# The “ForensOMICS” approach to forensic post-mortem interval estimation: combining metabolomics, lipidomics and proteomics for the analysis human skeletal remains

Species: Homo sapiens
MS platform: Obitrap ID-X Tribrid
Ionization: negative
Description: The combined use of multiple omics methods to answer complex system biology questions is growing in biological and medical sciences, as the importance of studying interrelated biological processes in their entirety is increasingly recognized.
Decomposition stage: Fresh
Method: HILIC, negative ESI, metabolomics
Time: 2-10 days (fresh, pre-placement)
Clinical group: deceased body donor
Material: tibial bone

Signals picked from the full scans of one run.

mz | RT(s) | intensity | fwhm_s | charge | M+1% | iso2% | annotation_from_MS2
778.557 | 445 | 1.5e6 | 5 | 1 | 45 | 14 |
819.632 | 445 | 4.1e5 | 8 | 1 | 55 | 16 |
846.544 | 445 | 2.3e5 | 5 | 1 | 46 | 17 |
945.699 | 445 | 2.1e5 | 26 | 1 | 67 | - |
721.559 | 445 | 1.6e5 | 6 | 1 | 50 | - |
845.647 | 447 | 4.4e5 | 8 | 1 | 55 | 21 |
747.575 | 447 | 2.1e5 | 14 | 1 | 62 | - |
843.581 | 448 | 1.3e6 | 6 | 1 | 50 | 14 | C43H85N2NaO10P-
911.568 | 448 | 4.1e5 | 6 | 1 | 46 | 13 |
765.569 | 448 | 2.4e5 | 7 | 1 | 45 | 38 |
905.551 | 448 | 2.1e5 | 5 | 1 | 44 | 14 |
775.594 | 448 | 9.2e6 | 6 | 1 | 47 | 13 | C42H84N2O8P-
715.569 | 448 | 1.8e5 | 5 | 1 | 46 | 20 |
804.573 | 449 | 1.8e6 | 6 | 1 | 52 | 13 |
659.400 | 450 | 2.6e5 | 116 | - | - | - |
872.560 | 450 | 2.4e5 | 7 | 1 | 63 | 22 |
530.368 | 452 | 1.7e5 | 74 | - | - | - |
971.715 | 453 | 4.8e5 | 21 | 1 | 68 | - |
519.404 | 453 | 4.2e5 | 5 | 1 | 38 | 8 |
473.398 | 453 | 2.2e5 | 5 | 1 | 37 | - |
709.559 | 453 | 4.1e5 | 5 | 1 | 48 | 13 |
801.610 | 454 | 7.9e5 | 6 | 1 | 47 | 14 | SM 38:2;O2, C43H85N2O6P [M+HCOO]-
707.544 | 454 | 6.1e5 | 6 | 1 | 46 | - |
827.626 | 454 | 5.2e5 | 7 | 1 | 49 | 15 | SM 40:3;O2, C45H87N2O6P [M+HCOO]-
1099.268 | 457 | 6.7e5 | 5 | 1 | 107 | 100 |
735.575 | 457 | 1.3e6 | 6 | 1 | 52 | 12 |
773.591 | 457 | 2.7e5 | 6 | 1 | 54 | - |
481.329 | 457 | 2.5e5 | 35 | - | - | - |
781.579 | 457 | 1.7e5 | 7 | 1 | 52 | 21 |
733.560 | 458 | 7.4e5 | 5 | 1 | 46 | - |
853.641 | 459 | 4.7e5 | 7 | 1 | 55 | 18 |
761.591 | 460 | 1.8e6 | 8 | 1 | 49 | 9 |
829.578 | 460 | 1.8e5 | 7 | - | - | - |
830.588 | 460 | 8.5e5 | 6 | 1 | 45 | 12 |
807.596 | 460 | 2.1e5 | 8 | 1 | 52 | - |
566.513 | 462 | 1.8e5 | 5 | 1 | 37 | - |
599.498 | 464 | 5.1e6 | 7 | 1 | 37 | 8 |
696.485 | 464 | 2.8e6 | 7 | 1 | 52 | 16 |
1109.989 | 464 | 1.3e6 | 5 | 1 | 78 | 55 |
621.519 | 464 | 8.8e5 | 7 | 1 | 39 | 12 |
676.516 | 464 | 2.9e5 | 8 | 1 | 50 | 14 |
648.486 | 464 | 1.9e5 | 7 | 1 | 46 | - |
830.685 | 464 | 1.6e5 | 6 | 1 | 64 | 21 |
582.508 | 464 | 6.6e7 | 6 | 1 | 39 | 9 | C35H68NO5-
572.480 | 464 | 1.1e7 | 7 | 1 | 35 | 33 |
650.495 | 464 | 2.5e6 | 6 | 1 | 40 | 11 |
1120.018 | 464 | 1.2e6 | 5 | 1 | 73 | 30 |
536.502 | 464 | 5.6e5 | 5 | 1 | 38 | 8 |
712.466 | 464 | 2.1e5 | 5 | 1 | 58 | - |
634.472 | 464 | 1.8e5 | 5 | 1 | 31 | - |
616.428 | 464 | 1.6e5 | 7 | 1 | 38 | 85 |
626.534 | 464 | 1.6e5 | 6 | 1 | 48 | - |
578.553 | 464 | 1.6e5 | 5 | - | - | - |
718.483 | 464 | 1.5e5 | 5 | 1 | 40 | - |
748.574 | 465 | 2.0e5 | 7 | - | - | - |
582.465 | 466 | 2.4e5 | 5 | - | - | - |
777.610 | 467 | 1.6e6 | 5 | 1 | 45 | 11 | SM 36:0;O2, C41H85N2O6P [M+HCOO]-
845.597 | 467 | 2.4e5 | 5 | 1 | 39 | 17 | C43H87N2NaO10P-
787.606 | 470 | 1.7e6 | 6 | 1 | 51 | - |
833.612 | 470 | 2.0e5 | 6 | 1 | 50 | - |
855.594 | 470 | 1.7e5 | 6 | 1 | 69 | - |
722.501 | 470 | 1.6e5 | 5 | 1 | 65 | 18 |
608.524 | 471 | 1.7e6 | 6 | 1 | 45 | 9 | C37H70NO5-
598.495 | 471 | 6.9e5 | 5 | - | - | - |
625.514 | 471 | 3.4e5 | 5 | 1 | 38 | 11 |
508.348 | 471 | 1.8e5 | 36 | - | - | - |
953.683 | 472 | 2.0e5 | 14 | 1 | 66 | - |
481.329 | 472 | 2.2e5 | 9 | - | - | - |
937.693 | 473 | 2.0e5 | 36 | - | - | - |
889.637 | 473 | 1.6e5 | 5 | 1 | 53 | - |
837.608 | 473 | 1.6e5 | 6 | 1 | 50 | - |
607.456 | 474 | 1.7e5 | 4 | 1 | 43 | - |
651.473 | 474 | 1.6e5 | 5 | 1 | 46 | 31 |
749.591 | 474 | 1.5e5 | 5 | 1 | 49 | - |
789.612 | 474 | 4.5e5 | 10 | 1 | 41 | - | SM 37:1;O2, C42H85N2O6P [M+HCOO]-
545.455 | 474 | 2.4e5 | 5 | 1 | 36 | - |
735.576 | 475 | 5.2e5 | 5 | 1 | 49 | 15 |
963.710 | 477 | 1.8e6 | 18 | 1 | 68 | - |
604.456 | 477 | 2.4e5 | 5 | 1 | 35 | 10 |
623.451 | 477 | 2.2e5 | 10 | 1 | 44 | - |
356.279 | 477 | 1.9e5 | 5 | 1 | 26 | - |
1031.697 | 477 | 1.7e5 | 14 | 1 | 67 | - |
980.702 | 477 | 3.2e5 | 18 | - | - | - |
842.644 | 477 | 1.6e5 | 6 | 1 | 29 | - |
1057.713 | 478 | 3.8e5 | 13 | 1 | 65 | - |
989.726 | 479 | 3.6e6 | 14 | 1 | 65 | - |
979.699 | 479 | 5.0e5 | 17 | - | - | - |
841.641 | 479 | 3.0e5 | 6 | - | - | - | C47H90N2O8P-
790.594 | 481 | 2.7e5 | 6 | 1 | 55 | 20 |
596.524 | 482 | 3.2e5 | 6 | 1 | 44 | - | C36H70NO5-
607.456 | 482 | 2.5e5 | 5 | - | - | - |
584.524 | 483 | 4.8e6 | 5 | 1 | 39 | 8 |
574.495 | 483 | 1.2e6 | 5 | 1 | 36 | 29 |
601.514 | 483 | 6.4e5 | 5 | 1 | 47 | 8 |
698.501 | 483 | 3.8e5 | 5 | 1 | 45 | 13 |
652.511 | 483 | 2.6e5 | 5 | 1 | 38 | - |
921.700 | 483 | 2.5e5 | 19 | 1 | 63 | - |
863.622 | 483 | 2.4e5 | 7 | 1 | 58 | - |
735.576 | 484 | 4.8e5 | 5 | 1 | 46 | 18 |
889.638 | 484 | 3.3e5 | 5 | 1 | 64 | - |
581.524 | 484 | 3.0e5 | 5 | 1 | 38 | 7 |
1006.719 | 484 | 2.0e5 | 18 | - | - | - |
1005.719 | 484 | 1.6e5 | 59 | - | - | - |
492.360 | 485 | 2.8e6 | 214 | - | - | - |
948.719 | 485 | 6.0e5 | 17 | - | - | - |
608.454 | 485 | 1.5e5 | 7 | 1 | 36 | - |
591.461 | 485 | 3.3e5 | 4 | 1 | 42 | 10 |
581.432 | 485 | 2.3e5 | 5 | 1 | 45 | 35 |
494.359 | 485 | 1.7e5 | 144 | - | - | - |
761.591 | 487 | 4.6e5 | 6 | 1 | 58 | - |
973.731 | 488 | 1.8e6 | 16 | 1 | 65 | - |
947.715 | 488 | 9.3e5 | 17 | - | - | - |
749.591 | 488 | 6.9e5 | 5 | 1 | 47 | 14 | C45H81O8-
1041.718 | 488 | 1.6e5 | 14 | - | - | - |
1173.286 | 489 | 6.1e5 | 5 | 1 | 107 | 106 |
596.524 | 491 | 2.8e6 | 5 | 1 | 41 | 9 | Cer 35:1;O2, C35H69NO3 [M+HCOO]-
586.495 | 491 | 1.1e6 | 5 | 1 | 34 | 30 |
613.514 | 491 | 4.7e5 | 5 | 1 | 45 | 7 |
710.501 | 491 | 2.3e5 | 6 | 1 | 49 | 14 |
837.607 | 492 | 3.6e5 | 6 | 1 | 56 | - |
367.242 | 493 | 3.5e5 | 59 | - | - | - |
584.524 | 494 | 2.5e5 | 5 | 1 | 36 | - |
559.344 | 494 | 2.2e5 | 47 | - | - | - |
957.736 | 494 | 3.1e5 | 6 | 1 | 65 | - |
481.329 | 494 | 2.3e5 | 32 | 1 | 36 | - |
1014.708 | 494 | 1.9e5 | 5 | 1 | 49 | - |
563.339 | 494 | 1.9e5 | 5 | 1 | 47 | 19 |
806.587 | 495 | 3.3e5 | 5 | 1 | 52 | 15 | PC 34:0, C42H84NO8P [M+HCOO]-
737.591 | 496 | 1.4e6 | 5 | 1 | 49 | 14 |
749.591 | 496 | 7.0e5 | 6 | 1 | 48 | 13 | C45H81O8-
783.596 | 496 | 3.1e5 | 5 | 1 | 57 | 16 |
795.595 | 496 | 2.1e5 | 16 | 1 | 57 | - |
809.575 | 496 | 1.9e5 | 5 | 1 | 45 | - |
775.607 | 498 | 5.9e5 | 6 | 1 | 58 | 17 |
972.718 | 498 | 3.4e5 | 20 | - | - | - |
832.602 | 499 | 7.1e5 | 6 | 1 | 43 | 14 | PC 36:1, C44H86NO8P [M+HCOO]-
917.669 | 499 | 1.7e5 | 7 | 1 | 72 | - |
763.607 | 499 | 5.6e6 | 6 | 1 | 51 | 15 |
803.626 | 499 | 4.2e6 | 5 | 1 | 49 | - | SM 38:1;O2, C43H87N2O6P [M+HCOO]-
809.612 | 499 | 1.1e6 | 5 | 1 | 59 | 13 |
871.612 | 499 | 5.9e5 | 5 | 1 | 54 | 17 | C45H89N2NaO10P-
831.594 | 499 | 4.7e5 | 5 | - | - | - |
939.600 | 499 | 1.6e5 | 5 | 1 | 55 | - |
473.398 | 500 | 8.8e5 | 5 | 1 | 35 | 6 | C31H53O3-
735.576 | 500 | 3.0e5 | 5 | 1 | 51 | - |
966.728 | 500 | 7.4e5 | 32 | - | - | - |
855.656 | 501 | 8.4e6 | 5 | 1 | 54 | 16 | C47H91N2O6P [M+HCOO]-
923.643 | 501 | 1.2e6 | 6 | 1 | 54 | 18 |
730.437 | 501 | 6.4e5 | 79 | - | - | - |
985.613 | 501 | 2.0e5 | 6 | 1 | 56 | 18 |
991.630 | 501 | 3.2e5 | 6 | 1 | 48 | 22 |
845.628 | 502 | 2.0e5 | 6 | 1 | 63 | - |
991.741 | 503 | 1.6e6 | 30 | 1 | 63 | - |
829.641 | 504 | 4.4e6 | 6 | 1 | 53 | 15 | C46H90N2O8P-
943.684 | 504 | 3.3e5 | 18 | 1 | 64 | - |
965.615 | 504 | 1.8e5 | 5 | 1 | 48 | 15 |
897.628 | 504 | 6.1e5 | 6 | 1 | 58 | 20 |
837.607 | 504 | 2.4e5 | 6 | - | - | - |
737.591 | 505 | 8.0e5 | 5 | 1 | 49 | 13 |
641.374 | 505 | 3.8e5 | 79 | 1 | 52 | - |
783.596 | 505 | 1.6e5 | 5 | - | - | - |
493.358 | 506 | 5.6e5 | 209 | - | - | - |
865.637 | 506 | 5.0e5 | 5 | 1 | 55 | 21 |
969.699 | 507 | 5.1e5 | 6 | 1 | 61 | - |
863.621 | 507 | 2.2e5 | 6 | 1 | 47 | - |
763.607 | 507 | 4.7e6 | 5 | 1 | 52 | 15 |
809.612 | 507 | 8.9e5 | 6 | 1 | 49 | 15 | C47H85O10-
831.594 | 507 | 4.6e5 | 5 | - | - | - |
731.439 | 507 | 3.9e5 | 79 | - | - | - |
598.539 | 507 | 1.8e5 | 6 | 1 | 47 | - |
925.596 | 509 | 1.6e5 | 5 | 1 | 54 | - |
789.622 | 510 | 5.1e6 | 6 | 1 | 53 | 14 | C48H85O8-
835.625 | 510 | 7.7e5 | 6 | 1 | 59 | 11 |
857.609 | 510 | 5.1e5 | 6 | 1 | 56 | 16 |
732.438 | 510 | 1.8e5 | 79 | - | - | - |
491.357 | 511 | 7.5e6 | 214 | - | - | - |
981.717 | 511 | 3.3e5 | 24 | 1 | 65 | - |
637.503 | 511 | 1.6e5 | 5 | 1 | 31 | - |
743.581 | 512 | 1.1e6 | 13 | - | - | - |
681.510 | 512 | 2.9e5 | 9 | 1 | 32 | 13 |
745.588 | 512 | 1.6e5 | 13 | - | - | - |
939.708 | 512 | 4.2e5 | 20 | 1 | 58 | - |
594.545 | 512 | 3.2e5 | 5 | 1 | 46 | - |
653.490 | 513 | 3.6e5 | 6 | 1 | 51 | 42 |
663.518 | 514 | 2.9e5 | 6 | 1 | 49 | 13 |
610.539 | 515 | 1.3e7 | 5 | 1 | 42 | 9 | C37H72NO5-
600.511 | 515 | 1.8e6 | 5 | 1 | 43 | 34 |
627.529 | 515 | 1.1e6 | 5 | 1 | 36 | 8 |
724.517 | 515 | 3.5e5 | 5 | 1 | 46 | 17 |
707.526 | 515 | 3.0e5 | 6 | 1 | 50 | 14 |
649.550 | 515 | 1.8e5 | 5 | 1 | 53 | - |
919.706 | 515 | 1.6e5 | 21 | 1 | 78 | - |
678.527 | 515 | 3.5e5 | 5 | 1 | 50 | - |
865.638 | 516 | 5.0e5 | 8 | 1 | 53 | - | C47H91N2NaO8P-
744.584 | 518 | 5.6e5 | 13 | - | - | - |
875.683 | 518 | 3.2e5 | 6 | 1 | 53 | - |
857.672 | 518 | 3.1e5 | 9 | 1 | 54 | 17 | SM 42:2;O2, C47H93N2O6P [M+HCOO]-
1007.735 | 518 | 2.4e5 | 22 | 1 | 71 | - |
843.657 | 519 | 2.0e6 | 5 | 1 | 54 | 16 | C47H92N2O8P-
949.730 | 519 | 1.3e6 | 19 | 1 | 64 | - |
